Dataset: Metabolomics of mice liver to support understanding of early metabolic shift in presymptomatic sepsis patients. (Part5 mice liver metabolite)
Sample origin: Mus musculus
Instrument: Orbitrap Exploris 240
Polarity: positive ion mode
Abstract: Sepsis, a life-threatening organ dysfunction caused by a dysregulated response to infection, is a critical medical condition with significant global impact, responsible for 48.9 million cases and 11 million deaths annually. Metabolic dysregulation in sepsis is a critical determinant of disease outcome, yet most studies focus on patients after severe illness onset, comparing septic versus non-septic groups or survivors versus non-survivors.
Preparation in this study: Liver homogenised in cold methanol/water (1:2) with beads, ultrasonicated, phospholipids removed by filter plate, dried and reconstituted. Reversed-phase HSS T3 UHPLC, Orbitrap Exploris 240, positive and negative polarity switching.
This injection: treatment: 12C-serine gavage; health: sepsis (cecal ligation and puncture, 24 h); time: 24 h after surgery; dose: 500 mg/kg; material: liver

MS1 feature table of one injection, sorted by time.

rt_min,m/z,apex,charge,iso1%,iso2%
12.99,129.048,6.0e4,-,-,-
13.00,239.237,3.7e5,1,19,-
13.00,257.247,1.1e5,-,-,-
13.00,163.075,8.6e4,-,-,-
13.00,565.855,8.1e4,-,-,-
13.00,397.272,7.9e4,-,-,-
13.01,362.327,5.5e5,1,20,-
13.01,683.543,5.0e5,1,46,-
13.01,374.307,3.0e5,1,32,-
13.01,379.262,1.6e5,-,-,-
13.01,86.060,9.3e4,-,-,-
13.01,373.310,8.2e4,-,-,-
13.01,67.054,6.8e4,-,-,-
13.01,511.328,6.4e4,-,-,-
13.02,357.280,1.0e5,-,-,-
13.02,637.469,6.6e4,-,-,-
13.03,431.777,6.5e4,-,-,-
13.03,197.117,6.3e4,-,-,-
13.03,549.507,6.0e4,-,-,-
13.04,270.279,1.7e5,-,-,-
13.04,469.295,7.6e4,-,-,-
13.04,331.889,7.3e4,-,-,-
13.04,287.269,6.7e4,-,-,-
13.04,229.143,6.0e4,-,-,-
13.05,481.818,5.4e5,-,-,-
13.05,502.838,4.6e5,-,-,-
13.05,584.473,2.0e5,1,43,-
13.05,517.779,1.7e5,-,-,-
13.05,181.987,1.1e5,-,-,-
13.05,760.463,1.1e5,-,-,-
13.05,103.075,8.1e4,-,-,-
13.05,579.362,8.1e4,-,-,-
13.05,415.211,7.8e4,-,-,-
13.05,512.416,7.4e4,-,-,-
13.05,614.484,7.0e4,-,-,-
13.05,187.133,7.0e4,-,-,-
13.05,440.268,6.5e4,-,-,-
13.05,88.087,5.8e4,-,-,-
13.07,513.322,8.9e4,-,-,-
13.07,587.868,8.1e4,-,-,-
13.07,177.956,5.9e4,-,-,-
13.08,541.450,8.9e4,-,-,-
13.08,716.552,7.0e4,-,-,-
13.08,225.185,6.3e4,-,-,-
13.09,89.071,9.0e4,-,-,-
13.09,243.195,8.1e4,-,-,-
13.09,269.211,7.0e4,-,-,-
13.09,528.767,6.3e4,-,-,-
13.09,207.174,5.8e4,-,-,-
13.10,249.206,7.5e4,-,-,-
13.10,300.290,7.3e4,-,-,-
13.10,365.303,7.2e4,-,-,-
13.10,135.117,7.1e4,-,-,-
13.10,336.326,6.0e4,-,-,-
13.10,143.107,5.8e4,-,-,-
13.11,98.079,7.2e4,-,-,-
13.11,469.329,7.1e4,-,-,-
13.11,258.214,6.7e4,-,-,-
13.11,608.385,6.6e4,-,-,-
13.11,700.261,5.8e4,-,-,-
13.11,326.147,5.6e4,-,-,-
13.12,87.083,5.1e5,-,-,-
13.12,359.243,8.3e4,-,-,-
13.12,152.969,6.9e4,-,-,-
13.12,429.369,5.7e4,-,-,-
13.13,394.352,6.8e4,-,-,-
13.13,206.988,6.5e4,-,-,-
13.13,453.859,5.9e4,-,-,-
13.14,434.852,8.7e4,-,-,-
13.14,489.314,6.7e4,-,-,-
13.14,89.964,6.5e4,-,-,-
13.14,237.221,6.3e4,-,-,-
13.14,495.224,6.2e4,-,-,-
13.14,472.780,5.7e4,-,-,-
13.15,70.073,7.8e4,-,-,-
13.15,517.778,6.4e4,-,-,-
13.15,397.271,5.7e4,-,-,-
13.15,267.268,5.7e4,-,-,-
13.16,672.526,1.6e5,-,-,-
13.16,631.393,7.9e4,-,-,-
13.16,497.424,7.6e4,-,-,-
13.16,213.185,7.1e4,-,-,-
13.16,230.183,6.0e4,-,-,-
13.18,579.362,8.6e4,-,-,-
13.18,143.070,7.3e4,-,-,-
13.18,422.311,6.2e4,-,-,-
13.18,716.437,5.8e4,-,-,-
13.19,628.499,2.0e5,1,37,-
13.19,332.860,9.7e4,-,-,-
13.19,670.233,8.7e4,-,-,-
13.19,279.232,6.2e4,-,-,-
13.19,282.204,6.1e4,-,-,-
13.20,136.990,7.0e4,-,-,-
13.20,512.415,6.9e4,-,-,-
13.20,278.246,6.3e4,-,-,-
13.20,97.101,5.8e4,-,-,-
13.21,452.395,2.3e5,1,26,-
13.21,408.368,1.1e5,-,-,-
13.21,337.932,6.7e4,-,-,-
13.22,135.102,7.4e4,-,-,-
13.22,521.829,7.2e4,-,-,-
13.22,361.222,7.1e4,-,-,-
13.23,189.112,7.2e4,-,-,-
13.23,113.096,7.1e4,-,-,-
13.23,350.326,6.1e4,-,-,-
13.23,172.170,5.8e4,-,-,-
13.24,585.477,8.4e4,-,-,-
13.24,88.022,7.3e4,-,-,-
13.24,760.464,6.7e4,-,-,-
13.25,198.185,9.3e4,-,-,-
13.25,258.214,8.2e4,-,-,-
13.25,477.301,8.2e4,-,-,-
13.25,543.842,7.8e4,-,-,-
13.25,89.964,6.1e4,-,-,-
13.26,142.123,6.5e4,-,-,-
13.26,237.221,6.1e4,-,-,-
13.26,193.159,5.8e4,-,-,-
13.28,584.473,2.4e5,-,-,-
13.28,469.295,7.4e4,-,-,-
13.28,289.274,6.8e4,-,-,-
13.28,318.264,6.6e4,-,-,-
13.28,244.227,6.4e4,-,-,-
13.28,206.988,6.4e4,-,-,-
13.28,595.371,6.0e4,-,-,-
13.28,287.269,5.9e4,-,-,-
13.29,123.055,8.3e4,-,-,-
13.29,380.337,6.5e4,-,-,-
13.29,552.483,6.3e4,-,-,-
13.30,336.326,6.9e4,-,-,-
13.30,102.055,6.1e4,-,-,-
13.30,551.346,6.1e4,-,-,-
13.31,209.190,9.1e4,-,-,-
13.31,448.350,5.7e4,-,-,-
13.32,540.447,3.2e5,1,26,-
13.32,521.829,7.1e4,-,-,-
13.32,253.946,6.7e4,-,-,-
13.32,600.698,5.9e4,-,-,-
13.33,656.494,8.1e4,-,-,-
13.33,491.309,8.0e4,-,-,-
13.33,168.102,6.2e4,-,-,-
13.33,313.177,5.8e4,-,-,-
13.33,332.289,5.7e4,-,-,-
13.34,187.133,6.3e4,-,-,-
13.35,125.032,8.2e4,-,-,-
13.35,495.224,7.9e4,-,-,-
13.35,177.956,6.2e4,-,-,-
13.36,114.066,9.3e4,-,-,-
13.36,502.840,5.7e4,-,-,-
13.37,246.178,7.4e4,-,-,-
13.37,199.133,6.5e4,-,-,-
13.37,446.802,6.0e4,-,-,-
13.38,496.421,2.5e5,1,37,-
13.38,612.468,8.1e4,-,-,-
13.38,119.086,7.2e4,-,-,-
13.38,369.240,6.4e4,-,-,-
13.38,200.164,6.3e4,-,-,-
13.40,337.272,8.6e4,-,-,-
13.40,197.117,6.6e4,-,-,-
13.40,152.107,6.4e4,-,-,-
13.41,601.374,7.2e4,-,-,-
13.41,469.329,6.8e4,-,-,-
13.41,193.159,6.7e4,-,-,-
13.41,148.097,6.1e4,-,-,-
13.41,268.227,6.0e4,-,-,-
13.42,477.301,8.5e4,-,-,-
13.42,481.890,8.3e4,-,-,-
13.42,343.296,6.7e4,-,-,-
13.42,422.311,6.3e4,-,-,-
13.42,684.203,5.9e4,-,-,-
13.43,503.799,7.2e4,-,-,-
13.43,193.122,7.1e4,-,-,-
13.43,172.170,7.0e4,-,-,-
13.43,472.780,6.8e4,-,-,-
13.43,133.960,6.4e4,-,-,-
13.44,452.395,2.3e5,1,31,-
13.44,97.101,7.7e4,-,-,-
13.44,287.269,6.3e4,-,-,-
13.45,557.348,1.0e5,-,-,-
13.45,207.159,8.1e4,-,-,-
13.45,249.206,7.7e4,-,-,-
13.45,246.862,7.2e4,-,-,-
13.45,467.301,6.7e4,-,-,-
13.45,206.988,6.4e4,-,-,-
13.45,174.962,5.9e4,-,-,-
13.45,256.300,5.7e4,-,-,-
13.46,245.051,6.4e4,-,-,-
13.46,196.126,6.4e4,-,-,-
13.47,491.811,6.1e4,-,-,-
13.48,568.442,1.1e5,-,-,-
13.48,291.195,6.8e4,-,-,-
13.48,502.839,6.2e4,-,-,-
13.48,565.854,6.1e4,-,-,-
13.48,278.246,5.6e4,-,-,-
13.50,469.295,8.5e4,-,-,-
13.51,350.326,7.2e4,-,-,-
13.51,448.350,5.9e4,-,-,-
13.51,237.221,5.7e4,-,-,-
13.52,279.232,7.7e4,-,-,-
13.52,103.050,6.8e4,-,-,-
13.52,246.243,5.9e4,-,-,-
